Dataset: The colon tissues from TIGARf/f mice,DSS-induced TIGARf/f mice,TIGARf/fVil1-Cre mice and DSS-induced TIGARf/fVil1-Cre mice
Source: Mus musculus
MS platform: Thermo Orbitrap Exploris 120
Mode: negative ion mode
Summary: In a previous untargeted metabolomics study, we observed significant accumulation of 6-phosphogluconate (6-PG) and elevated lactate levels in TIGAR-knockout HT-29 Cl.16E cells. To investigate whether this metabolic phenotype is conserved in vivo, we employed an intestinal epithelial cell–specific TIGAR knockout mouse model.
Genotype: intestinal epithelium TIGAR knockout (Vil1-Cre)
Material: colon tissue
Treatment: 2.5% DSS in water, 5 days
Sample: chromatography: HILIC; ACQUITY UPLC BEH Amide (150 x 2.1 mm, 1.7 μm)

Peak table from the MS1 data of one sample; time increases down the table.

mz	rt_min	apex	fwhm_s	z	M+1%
549.3198	1.14	8.4e5	1	-	-
81.8089	1.14	8.0e5	1	-	-
364.2099	1.14	6.3e5	2	-	-
224.1419	1.14	4.1e5	1	-	-
239.0597	1.14	3.2e5	5	-	-
425.2095	1.15	9.9e5	2	-	-
392.2203	1.15	7.7e5	2	-	-
759.4577	1.15	6.6e5	1	-	-
78.9189	1.15	4.5e5	2	-	-
621.4282	1.15	9.6e5	1	-	-
673.4464	1.15	9.0e5	1	-	-
491.2375	1.15	3.9e5	2	-	-
265.2174	1.15	2.9e5	2	-	-
325.2172	1.16	1.0e6	1	-	-
601.4473	1.16	9.0e5	1	-	-
376.2155	1.16	7.7e5	1	-	-
405.2276	1.16	7.7e5	2	-	-
687.4577	1.16	7.4e5	1	-	-
603.4389	1.16	7.3e5	2	1	44
359.2201	1.16	6.3e5	2	-	-
375.2568	1.16	5.9e5	2	-	-
549.4289	1.16	1.2e6	2	-	-
555.4397	1.16	6.6e5	2	-	-
275.2014	1.16	6.1e5	1	-	-
509.4572	1.17	7.1e5	1	-	-
313.1914	1.17	6.6e5	2	-	-
811.6759	1.17	5.1e5	1	-	-
685.4336	1.17	4.1e5	1	-	-
461.2937	1.17	3.7e5	1	-	-
422.2132	1.17	3.7e5	2	-	-
192.9812	1.17	3.4e5	1	-	-
223.0724	1.17	3.1e5	15	-	-
182.0459	1.17	2.5e5	2	-	-
209.9490	1.17	1.3e6	9	-	-
135.0450	1.17	7.8e5	1	-	-
519.4387	1.17	6.1e5	1	-	-
613.4421	1.17	5.9e5	1	-	-
338.1949	1.17	4.3e5	1	-	-
351.1934	1.17	3.4e5	2	-	-
161.9135	1.17	2.9e5	2	-	-
302.0894	1.17	2.6e5	1	-	-
239.2017	1.18	9.6e5	2	-	-
489.2125	1.18	4.2e5	4	-	-
321.2437	1.18	2.6e5	2	-	-
172.0642	1.18	1.2e6	2	-	-
171.1027	1.18	7.1e5	2	-	-
155.0098	1.18	6.3e5	2	-	-
501.2415	1.18	4.3e5	2	-	-
467.3488	1.18	3.9e5	14	-	-
159.0564	1.18	3.1e5	1	-	-
301.1660	1.18	2.8e5	7	-	-
313.2749	1.18	2.4e5	1	-	-
124.9993	1.18	2.1e5	1	-	-
346.1767	1.18	1.8e5	1	-	-
183.0563	1.18	1.7e5	1	-	-
237.0797	1.18	1.6e5	1	-	-
505.4238	1.19	7.5e5	1	1	35
166.0146	1.19	5.3e5	2	-	-
587.4271	1.19	4.4e5	1	1	30
442.1385	1.19	3.4e5	1	1	42
503.4082	1.19	2.0e5	1	-	-
211.9467	1.19	1.9e5	9	-	-
279.9955	1.19	1.7e5	1	-	-
669.4303	1.19	1.7e5	1	-	-
361.1321	1.19	1.0e6	2	1	23
312.1802	1.19	9.1e5	1	-	-
477.3921	1.19	7.5e5	1	-	-
292.1894	1.19	6.9e5	1	1	16
165.0669	1.19	5.4e5	1	-	-
559.3952	1.19	4.9e5	1	-	-
323.1898	1.19	3.7e5	1	-	-
138.0197	1.19	3.1e5	6	-	-
169.1234	1.19	2.9e5	1	-	-
285.1602	1.19	2.9e5	1	-	-
394.1820	1.19	2.4e5	1	-	-
496.3839	1.19	1.7e5	13	-	-
415.1199	1.19	1.6e5	1	-	-
319.2279	1.19	4.8e5	3	-	-
473.2108	1.19	4.4e5	2	1	24
311.2592	1.19	2.6e5	2	-	-
255.0662	1.19	1.9e5	1	-	-
489.1851	1.19	1.6e5	1	-	-
307.1891	1.20	1.2e6	2	1	16
85.0295	1.20	2.2e5	2	-	-
259.0725	1.20	3.2e5	2	1	19
531.3325	1.20	1.8e5	2	-	-
172.0404	1.21	5.8e5	2	-	-
295.1892	1.21	5.2e5	2	1	20
115.0401	1.21	2.6e5	3	-	-
331.1891	1.21	9.2e5	1	1	19
205.1598	1.21	4.7e5	18	-	-
519.3690	1.21	4.2e5	2	1	44
429.1915	1.21	1.9e5	1	-	-
299.0264	1.21	1.9e5	2	-	-
413.1918	1.21	1.7e5	1	-	-
116.9725	1.21	1.7e5	9	-	-
305.1735	1.22	1.0e6	1	1	18
305.0231	1.22	6.1e5	8	-	-
343.2273	1.22	2.7e5	2	1	23
285.0994	1.22	2.1e5	2	-	-
454.2922	1.22	1.9e5	3	-	-
369.2754	1.22	2.4e5	2	-	-
439.3174	1.22	2.3e5	10	1	29
481.2989	1.22	1.5e5	1	-	-
201.0669	1.23	9.8e5	2	1	11
198.9042	1.23	3.1e5	10	-	-
258.0884	1.23	3.5e5	3	-	-
379.2461	1.23	2.4e5	3	-	-
208.9875	1.23	2.1e5	4	-	-
355.3212	1.23	1.9e5	2	-	-
317.9902	1.23	1.7e5	1	-	-
363.1759	1.24	6.7e5	2	1	15
247.1704	1.24	3.6e5	2	-	-
284.1480	1.24	3.5e5	2	-	-
264.1581	1.24	2.8e5	2	-	-
297.1471	1.24	2.3e5	1	-	-
483.3139	1.24	2.3e5	2	-	-
82.9541	1.24	1.4e6	2	-	-
84.9512	1.24	4.7e5	2	-	-
246.0884	1.24	2.2e5	1	-	-
283.2279	1.24	1.8e5	3	-	-
164.0353	1.24	1.6e5	3	-	-
491.3374	1.25	6.6e5	2	1	34
217.8782	1.25	1.7e5	9	-	-
347.2585	1.25	9.3e5	2	1	28
143.9915	1.25	5.6e5	10	-	-
445.1850	1.25	4.8e5	3	1	26
387.0257	1.25	3.9e5	8	1	11
149.0608	1.25	3.0e5	5	-	-
435.3591	1.25	1.6e5	10	1	32
197.1547	1.26	1.3e6	2	1	12
305.2122	1.26	6.0e5	2	1	19
345.2041	1.26	5.4e5	2	1	22
351.2148	1.26	3.4e5	2	-	-
519.3690	1.26	3.4e5	1	-	-
405.2260	1.26	3.3e5	2	1	25
231.9435	1.26	3.3e5	9	-	-
279.1578	1.26	2.8e5	2	-	-
547.3641	1.26	2.6e5	2	1	28
417.3216	1.26	1.8e5	13	1	38
429.2618	1.26	1.7e5	2	-	-
315.2541	1.26	5.6e5	2	1	22
211.1703	1.26	5.3e5	2	1	14
244.8971	1.26	4.5e5	10	-	-
495.3808	1.26	4.4e5	16	-	-
396.2667	1.26	3.1e5	2	1	20
397.2566	1.26	2.1e5	2	-	-
279.1965	1.27	1.3e6	2	1	16
160.0405	1.27	7.0e5	2	1	10
267.1578	1.27	6.5e5	2	1	13
207.0121	1.27	3.5e5	2	-	-
361.1998	1.27	1.8e5	1	-	-
180.0304	1.27	3.2e5	2	-	-
533.3849	1.27	3.0e5	2	-	-
342.1682	1.27	1.7e5	1	-	-
381.1655	1.28	1.3e6	2	1	21
299.1628	1.28	1.1e6	2	1	19
151.9846	1.28	1.0e6	2	-	-
362.1579	1.28	4.9e5	2	-	-
315.1368	1.28	4.8e5	2	1	24
397.1395	1.28	3.5e5	2	1	24
171.0564	1.28	3.2e5	2	-	-
577.3513	1.28	3.0e5	1	-	-
313.2385	1.28	2.9e5	3	-	-
523.1900	1.28	2.0e5	2	-	-
463.1685	1.28	2.0e5	2	-	-
96.9424	1.28	1.6e5	2	-	-
225.1108	1.28	6.7e5	2	-	-
227.0938	1.28	2.9e5	4	-	-
299.0061	1.28	1.7e5	8	-	-
223.1703	1.29	8.1e5	2	1	16
323.2593	1.29	5.6e5	2	1	25
305.1735	1.29	2.2e5	1	-	-
325.2172	1.29	2.2e5	2	-	-
217.0617	1.29	2.0e5	2	-	-
178.0509	1.29	1.6e5	8	-	-
362.1716	1.29	2.2e5	1	-	-
171.8853	1.29	1.9e5	10	-	-
144.0455	1.29	1.8e5	5	-	-
313.2749	1.29	1.7e5	3	-	-
253.2173	1.30	1.3e6	1	1	17
335.2207	1.30	2.9e5	2	-	-
267.1239	1.30	2.1e5	4	-	-
301.2173	1.30	1.9e5	2	-	-
321.2436	1.30	1.1e6	3	1	21
245.8948	1.30	1.0e6	11	-	-
253.0507	1.30	8.2e5	2	1	18
381.2620	1.30	3.3e5	3	1	23
335.1462	1.30	3.2e5	2	-	-
417.1477	1.30	2.0e5	1	-	-
403.2467	1.30	1.8e5	3	-	-
167.0201	1.30	1.7e5	2	-	-
472.3466	1.31	8.8e5	2	1	29
219.0775	1.31	6.4e5	2	1	13
345.2431	1.31	4.7e5	2	1	24
275.2017	1.31	2.9e5	1	-	-
167.0462	1.31	2.7e5	1	-	-
151.0513	1.31	2.5e5	2	-	-
287.2228	1.32	9.8e5	2	1	18
159.0564	1.32	9.6e5	2	1	8
